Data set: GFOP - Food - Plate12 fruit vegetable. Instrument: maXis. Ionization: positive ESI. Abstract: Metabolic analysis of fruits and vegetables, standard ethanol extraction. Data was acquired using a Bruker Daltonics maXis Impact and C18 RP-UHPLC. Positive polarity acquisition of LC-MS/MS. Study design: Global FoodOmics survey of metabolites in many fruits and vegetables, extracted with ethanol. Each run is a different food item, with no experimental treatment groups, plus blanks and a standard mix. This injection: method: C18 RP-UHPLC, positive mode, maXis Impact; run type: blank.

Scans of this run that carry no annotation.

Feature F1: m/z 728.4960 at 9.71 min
{"mzs": [148.996, 149.130, 183.043, 263.233, 337.265, 338.276, 339.282, 341.306, 599.431, 599.501, 600.509, 601.516, 602.519, 603.537, 604.538, 725.509, 726.514, 728.498], "intensities": [7, 4, 4, 10, 5, 6, 4, 7, 4, 36, 20, 46, 12, 32, 24, 12, 4, 100]}

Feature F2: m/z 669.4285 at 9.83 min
{"mzs": [313.275, 573.488, 575.503, 622.007, 646.933, 667.399, 669.428], "intensities": [3, 4, 14, 3, 7, 15, 100]}

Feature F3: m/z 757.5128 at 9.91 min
{"mzs": [175.130, 183.047, 184.074, 185.076, 261.231, 337.163, 573.485, 575.508, 576.500, 629.498, 629.552, 630.560, 631.558, 755.462, 757.515], "intensities": [5, 5, 68, 4, 4, 4, 7, 12, 4, 4, 35, 21, 4, 11, 100]}

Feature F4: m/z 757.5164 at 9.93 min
{"mzs": [183.038, 184.073, 186.124, 337.169, 573.488, 575.508, 621.421, 629.547, 630.556, 662.620, 755.450, 757.519], "intensities": [2, 44, 3, 2, 3, 5, 3, 15, 5, 4, 6, 100]}

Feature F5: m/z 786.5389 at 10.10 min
{"mzs": [184.073, 185.077, 263.236, 280.262, 298.274, 601.519, 646.612, 659.600, 660.590, 662.616, 664.624, 665.627, 786.537], "intensities": [100, 3, 2, 6, 5, 3, 2, 6, 3, 4, 49, 16, 33]}

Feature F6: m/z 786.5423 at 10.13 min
{"mzs": [184.073, 185.078, 262.257, 280.266, 298.272, 599.478, 599.511, 646.615, 659.597, 660.605, 662.609, 664.623, 665.631, 786.538], "intensities": [100, 6, 2, 5, 6, 2, 2, 2, 6, 3, 3, 50, 15, 70]}

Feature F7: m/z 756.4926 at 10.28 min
{"mzs": [87.045, 121.099, 148.995, 184.073, 239.230, 261.216, 337.165, 475.279, 533.337, 574.498, 575.495, 627.510, 629.551, 630.552, 631.563, 649.404, 733.484, 734.000, 756.492], "intensities": [3, 5, 3, 22, 3, 3, 3, 4, 3, 3, 5, 3, 31, 13, 4, 3, 4, 6, 100]}

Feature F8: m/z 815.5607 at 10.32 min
{"mzs": [148.996, 184.072, 313.198, 337.106, 338.113, 505.333, 575.494, 629.548, 631.557, 632.563, 686.607, 687.615, 688.618, 690.635, 691.562, 691.645, 737.503, 812.615, 813.616, 815.562], "intensities": [2, 21, 2, 13, 2, 2, 2, 6, 5, 2, 22, 15, 4, 3, 2, 2, 2, 31, 24, 100]}

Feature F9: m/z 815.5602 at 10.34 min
{"mzs": [117.091, 148.995, 157.119, 184.072, 185.077, 305.242, 337.106, 350.272, 389.247, 621.410, 629.545, 631.576, 632.565, 671.596, 686.605, 687.611, 688.630, 690.634, 705.615, 812.613, 813.487, 813.618, 815.558], "intensities": [2, 4, 2, 16, 2, 2, 5, 1, 2, 2, 4, 2, 1, 2, 19, 14, 2, 2, 1, 23, 1, 16, 100]}

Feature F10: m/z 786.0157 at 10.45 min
{"mzs": [87.044, 184.073, 185.074, 262.254, 280.264, 298.274, 533.321, 599.508, 601.517, 659.599, 660.599, 662.600, 664.624, 665.627, 762.506, 786.016], "intensities": [2, 100, 4, 3, 5, 5, 2, 2, 2, 7, 3, 3, 34, 7, 3, 41]}

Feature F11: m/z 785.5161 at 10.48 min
{"mzs": [87.045, 183.042, 184.073, 185.076, 263.238, 280.260, 298.275, 475.300, 599.508, 601.518, 646.623, 659.600, 660.599, 662.602, 664.623, 665.627, 762.511, 762.999, 785.515], "intensities": [3, 2, 100, 3, 2, 3, 5, 2, 3, 2, 3, 8, 4, 4, 31, 4, 4, 2, 79]}

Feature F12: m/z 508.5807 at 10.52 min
{"mzs": [507.329, 508.336, 508.581], "intensities": [18, 7, 100]}

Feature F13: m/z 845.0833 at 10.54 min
{"mzs": [157.103, 184.071, 186.128, 389.249, 447.292, 505.336, 563.367, 659.599, 679.466, 843.512, 843.569, 845.084], "intensities": [2, 2, 2, 2, 2, 2, 2, 2, 2, 6, 14, 100]}

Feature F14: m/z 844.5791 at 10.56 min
{"mzs": [215.148, 657.573, 659.599, 679.481, 844.581], "intensities": [2, 3, 3, 1, 100]}

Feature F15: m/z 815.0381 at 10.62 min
{"mzs": [184.073, 417.242, 629.554, 630.563, 631.558, 649.409, 685.619, 686.611, 687.615, 688.615, 690.637, 792.036, 812.610, 815.036], "intensities": [25, 2, 5, 2, 2, 4, 3, 30, 15, 5, 4, 5, 36, 100]}

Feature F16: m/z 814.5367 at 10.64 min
{"mzs": [148.998, 184.071, 200.119, 305.243, 417.239, 475.282, 533.324, 685.610, 686.515, 686.612, 687.612, 688.591, 690.646, 707.455, 765.495, 791.525, 812.068, 812.611, 814.533], "intensities": [3, 11, 2, 2, 3, 2, 2, 4, 2, 13, 10, 2, 2, 2, 2, 3, 2, 22, 100]}

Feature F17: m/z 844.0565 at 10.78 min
{"mzs": [87.045, 417.242, 533.332, 649.425, 659.592, 707.456, 820.551, 821.037, 841.564, 844.057], "intensities": [3, 2, 3, 2, 2, 4, 5, 2, 2, 100]}

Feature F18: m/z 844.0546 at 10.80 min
{"mzs": [87.045, 117.091, 200.120, 229.146, 359.197, 417.241, 475.293, 533.331, 649.409, 707.456, 765.494, 821.050, 821.557, 823.540, 841.581, 844.058], "intensities": [2, 2, 2, 2, 2, 3, 2, 2, 3, 3, 2, 2, 2, 2, 2, 100]}

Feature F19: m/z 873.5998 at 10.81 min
{"mzs": [117.092, 186.123, 331.211, 447.289, 873.601], "intensities": [3, 5, 2, 3, 100]}

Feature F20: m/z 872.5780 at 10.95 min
{"mzs": [87.043, 200.123, 319.217, 417.239, 475.285, 533.330, 591.376, 649.408, 650.426, 707.453, 850.083, 870.084, 870.596, 872.575], "intensities": [2, 4, 2, 3, 2, 6, 3, 3, 2, 2, 2, 3, 2, 100]}

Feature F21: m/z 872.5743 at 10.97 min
{"mzs": [87.044, 200.125, 203.128, 359.208, 417.250, 475.297, 591.365, 649.416, 650.420, 765.497, 823.534, 870.085, 870.599, 872.577], "intensities": [2, 2, 2, 2, 2, 1, 2, 3, 2, 2, 2, 2, 2, 100]}

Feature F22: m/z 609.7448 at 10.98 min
{"mzs": [282.316, 310.299, 563.369, 607.541, 609.747], "intensities": [9, 5, 6, 6, 100]}

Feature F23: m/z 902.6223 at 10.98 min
{"mzs": [117.093, 186.125, 389.252, 621.426, 737.505, 902.623], "intensities": [3, 2, 3, 5, 4, 100]}

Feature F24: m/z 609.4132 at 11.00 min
{"mzs": [607.565, 609.411], "intensities": [4, 100]}

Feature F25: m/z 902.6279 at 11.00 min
{"mzs": [117.091, 447.294, 619.395, 902.622], "intensities": [2, 2, 2, 100]}

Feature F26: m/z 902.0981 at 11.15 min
{"mzs": [87.044, 99.086, 417.245, 475.285, 533.326, 534.336, 591.364, 649.418, 707.450, 765.496, 823.534, 899.116, 899.625, 900.116, 902.098], "intensities": [2, 2, 2, 2, 4, 2, 2, 3, 3, 2, 2, 3, 2, 2, 100]}

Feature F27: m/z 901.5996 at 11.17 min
{"mzs": [87.044, 417.246, 533.335, 575.509, 591.364, 649.419, 707.457, 765.508, 879.099, 881.599, 899.614, 901.596], "intensities": [2, 2, 2, 2, 2, 3, 2, 2, 2, 2, 2, 100]}

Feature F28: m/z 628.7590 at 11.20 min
{"mzs": [628.759, 629.091], "intensities": [94, 100]}

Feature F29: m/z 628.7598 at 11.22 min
{"mzs": [448.295, 505.330, 625.295, 628.761], "intensities": [3, 6, 3, 100]}

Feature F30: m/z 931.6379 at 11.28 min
{"mzs": [117.093, 175.132, 186.122, 591.376, 707.460, 737.500, 823.557, 928.642, 931.633], "intensities": [2, 3, 4, 3, 3, 3, 2, 4, 100]}

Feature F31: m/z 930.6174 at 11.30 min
{"mzs": [157.121, 200.120, 417.249, 591.378, 649.410, 765.502, 928.140, 930.616], "intensities": [3, 4, 2, 3, 3, 3, 4, 100]}

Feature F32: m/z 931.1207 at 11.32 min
{"mzs": [87.042, 99.079, 229.147, 417.242, 475.286, 533.320, 591.372, 649.413, 707.452, 765.492, 823.542, 908.122, 928.149, 928.631, 929.159, 931.120], "intensities": [2, 2, 1, 4, 2, 2, 4, 2, 4, 2, 2, 3, 2, 3, 1, 100]}

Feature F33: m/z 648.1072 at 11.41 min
{"mzs": [647.433, 647.769, 648.108, 648.440], "intensities": [14, 7, 81, 100]}

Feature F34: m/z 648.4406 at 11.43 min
{"mzs": [337.112, 447.295, 648.440], "intensities": [2, 3, 100]}

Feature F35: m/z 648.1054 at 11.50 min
{"mzs": [186.127, 438.297, 467.305, 632.086, 632.416, 646.571, 648.104], "intensities": [2, 2, 2, 2, 4, 2, 100]}

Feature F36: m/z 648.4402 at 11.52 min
{"mzs": [117.088, 337.104, 351.220, 380.247, 409.265, 447.296, 496.338, 563.383, 632.092, 632.425, 632.738, 648.439], "intensities": [2, 2, 1, 2, 3, 1, 2, 2, 3, 1, 2, 100]}

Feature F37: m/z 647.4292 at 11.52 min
{"mzs": [337.110, 380.244, 389.247, 409.261, 467.312, 505.332, 525.850, 647.423], "intensities": [6, 8, 6, 7, 6, 9, 5, 100]}

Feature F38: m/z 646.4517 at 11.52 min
{"mzs": [313.199, 351.224, 429.298, 447.301, 496.835, 612.406, 621.419, 632.426], "intensities": [91, 66, 100, 95, 62, 67, 85, 90]}

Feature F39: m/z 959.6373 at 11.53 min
{"mzs": [87.041, 417.249, 531.322, 533.334, 679.462, 707.456, 765.492, 823.531, 957.170, 959.640], "intensities": [2, 2, 3, 3, 2, 3, 3, 4, 3, 100]}

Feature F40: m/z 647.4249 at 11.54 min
{"mzs": [337.110, 371.243, 389.260, 438.300, 447.289, 467.309, 496.320, 632.426, 647.424], "intensities": [8, 8, 7, 6, 8, 7, 7, 8, 100]}
